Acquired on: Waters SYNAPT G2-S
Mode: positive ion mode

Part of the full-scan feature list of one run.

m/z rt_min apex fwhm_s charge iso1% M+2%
229.8829 13.91 6.1e2 33 - - -
206.9465 13.91 4.9e2 20 - - -
149.9568 13.91 4.9e2 28 - - -
209.8717 13.91 3.8e2 40 - - -
224.9093 13.91 3.4e2 20 - - -
140.9724 13.91 3.3e2 25 - - -
253.8570 13.91 3.1e2 44 - - -
254.8669 13.91 2.5e2 20 - - -
132.9039 13.91 2.3e2 44 - - -
135.9922 13.97 2.0e3 36 - - -
131.9505 13.97 1.6e3 60 - - -
303.8832 13.97 1.3e3 56 1 12 -
412.7607 13.97 1.0e3 32 - - -
240.3914 13.97 8.0e2 48 2 43 -
270.9044 13.97 6.2e2 43 - - -
278.3401 13.97 5.5e2 36 - - -
185.8927 13.97 5.3e2 41 - - -
260.8606 13.97 5.3e2 45 - - -
168.9159 13.97 4.5e2 51 - - -
212.8814 13.97 4.4e2 28 - - -
262.3563 13.97 4.4e2 43 - - -
363.7865 13.97 4.3e2 32 - - -
409.7617 13.97 4.2e2 36 - - -
189.8657 13.97 4.2e2 28 - - -
219.4124 13.97 3.9e2 20 - - -
298.8554 13.97 3.2e2 28 - - -
178.9100 13.97 2.9e2 20 - - -
259.8633 13.97 2.8e2 45 - - -
311.8345 13.97 2.5e2 28 - - -
210.9085 13.97 2.5e2 23 - - -
128.9511 13.97 2.3e2 60 - - -
189.9344 13.97 1.9e2 40 - - -
262.8568 14.03 3.6e3 48 1 11 -
275.8883 14.03 2.6e3 44 1 18 -
234.8621 14.03 2.3e3 40 - - -
411.7549 14.03 2.1e3 48 - - -
218.8672 14.03 1.6e3 45 - - -
453.7834 14.03 8.2e2 43 - - -
151.9449 14.03 6.4e2 28 - - -
226.3934 14.03 5.9e2 43 - - -
171.4195 14.03 5.6e2 28 - - -
174.8772 14.03 5.5e2 36 - - -
187.4068 14.03 4.9e2 32 - - -
239.3535 14.03 4.5e2 36 - - -
251.9095 14.03 4.4e2 23 - - -
235.8721 14.03 3.6e2 51 - - -
246.3681 14.03 3.5e2 20 - - -
269.8405 14.03 3.5e2 33 - - -
234.3790 14.03 3.4e2 33 - - -
285.8808 14.03 3.4e2 51 - - -
170.8656 14.03 2.5e2 35 - - -
259.8851 14.03 2.5e2 40 - - -
180.4254 14.10 5.3e2 20 - - -
336.8040 14.10 4.0e2 20 - - -
280.8679 14.10 3.9e2 51 - - -
201.4034 14.10 2.9e2 21 - - -
397.7968 14.10 2.5e2 25 - - -
252.8713 14.10 2.2e2 56 - - -
210.4079 14.16 5.8e2 40 - - -
335.8552 14.16 3.6e2 40 - - -
194.9514 14.16 3.5e2 48 - - -
334.8227 14.16 3.1e2 48 - - -
252.8753 14.16 3.0e2 28 - - -
379.7820 14.16 2.9e2 51 - - -
317.8489 14.16 2.8e2 36 - - -
190.8738 14.16 2.6e2 40 - - -
239.8551 14.16 2.6e2 44 - - -
327.8090 14.16 2.3e2 35 - - -
296.8353 14.16 2.0e2 40 - - -
202.8934 14.16 1.9e2 56 - - -
188.9369 14.24 9.1e2 40 - - -
276.8842 14.24 5.2e2 28 - - -
308.8657 14.24 4.2e2 61 - - -
248.9038 14.24 3.4e2 36 - - -
225.8908 14.24 3.1e2 32 - - -
413.7595 14.24 2.6e2 40 - - -
329.8393 14.24 2.0e2 36 - - -
308.8600 14.30 4.8e2 35 - - -
110.0088 14.30 3.3e2 23 - - -
174.8791 14.30 3.1e2 20 - - -
278.8434 14.30 1.9e2 31 - - -
115.9398 14.38 4.1e2 36 - - -
270.8893 14.38 3.4e2 15 - - -
464.7385 14.38 2.7e2 33 - - -
461.7303 14.38 2.3e2 36 - - -
263.8987 14.38 2.3e2 35 - - -
404.7805 14.38 2.0e2 20 - - -
191.9309 14.49 1.1e3 25 - - -
118.9376 14.49 2.0e2 36 - - -
273.8934 14.57 5.4e2 36 - - -
159.9650 14.57 2.7e2 48 - - -
223.9583 14.57 2.0e2 20 - - -
145.1046 14.57 1.8e2 40 - - -
